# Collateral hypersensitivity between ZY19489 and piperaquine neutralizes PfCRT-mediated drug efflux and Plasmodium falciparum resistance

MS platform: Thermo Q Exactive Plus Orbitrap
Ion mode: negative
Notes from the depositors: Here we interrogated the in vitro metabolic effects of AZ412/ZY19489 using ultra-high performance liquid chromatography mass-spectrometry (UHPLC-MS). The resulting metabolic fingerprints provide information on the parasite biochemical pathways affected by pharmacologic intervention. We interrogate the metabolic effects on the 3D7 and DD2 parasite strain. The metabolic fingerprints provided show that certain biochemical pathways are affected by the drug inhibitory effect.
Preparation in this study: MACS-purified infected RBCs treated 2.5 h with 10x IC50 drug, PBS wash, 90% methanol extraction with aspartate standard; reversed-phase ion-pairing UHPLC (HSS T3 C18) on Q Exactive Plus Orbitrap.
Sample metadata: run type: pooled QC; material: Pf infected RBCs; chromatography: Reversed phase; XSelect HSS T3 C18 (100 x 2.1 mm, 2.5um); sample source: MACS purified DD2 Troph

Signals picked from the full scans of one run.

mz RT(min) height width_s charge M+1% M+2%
440.258 20.89 2.6e5 5 1 32 33
464.302 20.90 5.0e5 6 1 27 -
346.239 20.90 2.9e5 5 1 20 -
450.287 20.90 2.8e5 9 1 26 -
362.247 20.90 1.3e5 5 - - -
388.227 20.90 1.2e5 8 - - -
372.232 20.90 1.2e5 6 - - -
469.438 20.90 9.5e4 14 - - -
337.258 20.90 6.6e4 6 - - -
357.277 20.91 4.5e5 9 1 20 -
361.264 20.91 2.4e5 5 - - -
426.243 20.91 1.3e5 8 - - -
325.287 20.91 8.3e4 5 - - -
363.261 20.91 7.4e4 4 - - -
314.271 20.92 1.9e5 13 1 23 -
475.262 20.92 6.4e4 3 - - -
361.271 20.93 1.2e5 9 - - -
381.349 20.93 6.8e4 5 - - -
279.164 20.94 4.3e5 5 1 14 -
430.282 20.94 3.4e5 6 1 26 -
441.370 20.94 2.8e5 8 1 29 -
414.315 20.94 9.3e4 8 - - -
346.203 20.94 6.6e4 5 - - -
321.175 20.94 6.3e4 4 - - -
419.292 20.95 4.4e5 32 1 31 -
414.287 20.95 1.4e5 25 - - -
262.181 20.95 1.4e5 7 - - -
372.255 20.95 9.0e4 7 - - -
317.213 20.95 6.6e4 5 - - -
569.510 20.96 3.4e5 19 - - -
357.240 20.96 3.3e5 5 1 16 -
379.297 20.96 1.6e5 20 - - -
379.261 20.97 2.5e5 6 1 23 -
439.282 20.97 1.7e5 6 - - -
547.358 20.97 1.7e5 6 - - -
431.305 20.97 1.3e5 7 - - -
279.197 20.97 9.0e4 4 - - -
287.234 20.97 7.1e4 4 - - -
546.363 20.98 9.3e4 5 - - -
376.250 20.99 2.2e5 11 1 20 -
411.360 20.99 2.0e5 6 1 28 -
630.524 20.99 1.1e5 21 - - -
447.336 20.99 9.4e4 8 - - -
410.365 20.99 6.7e4 10 - - -
475.393 20.99 6.5e4 10 - - -
395.264 20.99 6.5e4 7 - - -
397.308 21.00 5.2e5 12 1 26 -
337.287 21.00 4.1e5 6 1 22 -
481.329 21.00 3.6e5 14 1 26 -
401.339 21.00 3.4e5 12 1 25 -
383.292 21.00 2.6e5 33 1 21 -
389.246 21.00 1.9e5 5 - - -
373.264 21.00 1.8e5 6 - - -
459.300 21.00 1.8e5 13 - - -
364.233 21.00 9.1e4 5 - - -
458.269 21.00 8.5e4 6 - - -
482.313 21.00 8.1e4 9 - - -
569.232 21.00 7.0e4 4 - - -
331.240 21.00 7.0e4 4 - - -
258.208 21.01 3.8e5 5 1 16 -
421.381 21.01 2.0e5 16 1 29 -
466.366 21.01 1.6e5 6 - - -
401.282 21.01 9.0e4 64 - - -
554.491 21.01 8.8e4 9 - - -
428.350 21.01 8.0e4 6 - - -
350.282 21.01 7.7e4 5 - - -
371.256 21.01 7.3e4 8 - - -
293.188 21.02 3.5e5 5 1 18 -
309.219 21.02 3.0e5 5 1 19 -
471.300 21.02 2.4e5 5 1 31 24
410.292 21.02 1.2e5 12 - - -
496.293 21.02 7.9e4 5 - - -
258.150 21.02 7.0e4 5 - - -
485.280 21.03 2.5e5 6 1 31 28
435.324 21.03 1.5e5 24 - - -
470.361 21.03 8.4e4 17 - - -
512.298 21.03 7.7e4 4 - - -
361.222 21.03 7.2e4 9 - - -
439.319 21.04 4.1e5 16 1 23 -
374.234 21.04 1.8e5 6 - - -
484.348 21.04 1.1e5 9 - - -
283.228 21.04 9.1e4 7 - - -
404.300 21.04 7.7e4 10 - - -
410.211 21.04 7.1e4 4 - - -
464.303 21.05 5.9e5 11 1 29 -
440.258 21.05 4.3e5 6 1 28 34
353.201 21.05 3.5e5 5 - - -
467.277 21.05 8.6e4 5 - - -
439.391 21.05 8.3e4 5 - - -
416.322 21.05 7.1e4 9 - - -
263.166 21.06 7.5e4 5 - - -
521.360 21.06 6.8e4 78 - - -
413.376 21.07 3.8e5 12 1 27 -
455.350 21.07 3.6e5 18 1 22 -
376.323 21.07 3.0e5 12 1 27 -
433.357 21.07 2.5e5 6 1 23 26
269.213 21.07 2.3e5 5 - - -
428.258 21.07 2.2e5 5 1 21 33
334.287 21.07 1.9e5 7 - - -
380.282 21.07 1.7e5 8 - - -
469.329 21.07 1.4e5 102 - - -
395.365 21.07 1.1e5 11 - - -
479.350 21.07 9.6e4 54 - - -
397.381 21.07 8.1e4 5 - - -
526.460 21.08 3.5e5 11 1 33 -
389.252 21.08 3.2e5 5 1 14 34
424.392 21.08 2.8e5 9 1 28 -
452.303 21.08 2.7e5 5 1 26 -
473.397 21.08 1.8e5 16 1 30 -
319.228 21.08 1.7e5 6 - - -
387.287 21.08 1.4e5 23 - - -
382.297 21.08 1.2e5 7 - - -
366.227 21.08 9.6e4 5 - - -
449.352 21.08 7.1e4 15 - - -
458.361 21.08 6.9e4 13 - - -
359.256 21.09 5.3e5 5 1 17 -
354.266 21.09 5.2e5 6 1 22 -
408.240 21.09 1.0e5 5 - - -
416.303 21.09 6.7e4 8 - - -
378.230 21.09 6.6e4 9 - - -
360.219 21.10 3.1e5 9 - - -
403.297 21.10 2.8e5 10 - - -
279.197 21.10 1.0e5 5 - - -
474.264 21.12 1.7e5 15 - - -
390.339 21.12 1.6e5 5 1 27 -
269.224 21.12 1.2e5 5 - - -
510.428 21.12 1.1e5 8 - - -
272.166 21.12 8.6e4 5 - - -
413.275 21.12 7.1e4 6 - - -
310.239 21.12 7.0e4 13 - - -
455.423 21.13 3.5e5 9 1 29 -
407.329 21.13 2.6e5 10 1 24 -
445.309 21.13 2.2e5 7 1 21 -
428.314 21.13 2.1e5 6 - - -
771.520 21.13 1.4e5 68 1 46 -
447.324 21.13 9.2e4 64 - - -
360.255 21.13 7.3e4 13 - - -
758.499 21.13 7.2e4 51 - - -
466.337 21.13 7.0e4 14 - - -
596.575 21.13 6.2e5 7 1 40 9
554.528 21.13 1.5e5 7 1 38 -
441.290 21.13 9.4e4 9 - - -
475.263 21.14 4.1e5 5 1 23 -
773.536 21.14 2.6e5 88 - - -
452.387 21.14 2.2e5 11 1 27 -
397.227 21.14 1.8e5 5 - - -
402.266 21.14 1.8e5 7 - - -
409.344 21.14 1.4e5 8 - - -
313.239 21.14 1.0e5 6 - - -
658.592 21.14 9.4e4 7 - - -
503.350 21.14 9.1e4 42 - - -
344.301 21.14 6.5e4 5 - - -
579.475 21.15 9.6e4 26 - - -
458.317 21.16 1.3e5 9 - - -
782.499 21.16 7.4e4 60 - - -
422.340 21.16 6.7e4 22 - - -
250.145 21.17 5.6e5 5 1 15 -
357.277 21.17 3.0e5 6 1 19 -
482.361 21.17 2.3e5 9 1 29 -
342.266 21.17 1.9e5 9 - - -
421.228 21.17 1.6e5 5 - - -
477.317 21.17 1.3e5 5 - - -
263.213 21.17 1.2e5 5 - - -
359.235 21.17 1.1e5 5 - - -
394.333 21.17 1.0e5 10 - - -
410.365 21.17 1.0e5 6 - - -
476.321 21.17 9.3e4 5 - - -
275.166 21.18 2.2e5 5 - - -
454.355 21.18 1.9e5 9 1 26 -
333.208 21.18 1.5e5 7 - - -
347.235 21.18 1.1e5 7 - - -
364.262 21.18 6.3e4 4 - - -
362.271 21.19 1.5e5 8 - - -
550.460 21.19 9.0e4 9 - - -
610.590 21.19 8.5e4 15 - - -
834.531 21.19 7.1e4 70 1 61 -
330.208 21.19 6.7e4 7 - - -
413.339 21.20 3.6e5 7 1 28 -
443.306 21.20 1.8e5 16 1 35 -
271.228 21.20 1.6e5 5 - - -
389.295 21.20 1.0e5 5 - - -
276.161 21.20 7.1e4 5 - - -
305.213 21.21 1.8e5 11 1 22 -
455.270 21.21 1.1e5 7 - - -
528.475 21.21 1.1e5 9 - - -
441.254 21.21 1.0e5 5 - - -
290.213 21.21 8.8e4 6 - - -
713.497 21.21 7.4e4 79 - - -
308.224 21.22 8.7e4 8 - - -
483.309 21.22 6.9e4 7 - - -
387.243 21.22 6.5e4 11 - - -
375.279 21.22 6.4e4 12 - - -
376.323 21.23 4.4e5 8 1 26 -
258.208 21.23 1.7e5 5 - - -
410.256 21.23 1.7e5 6 - - -
416.293 21.23 7.7e4 4 - - -
430.330 21.23 7.2e4 10 - - -
330.221 21.23 6.7e4 7 - - -
269.213 21.24 2.6e5 5 1 18 -
262.182 21.24 2.2e5 7 1 18 -
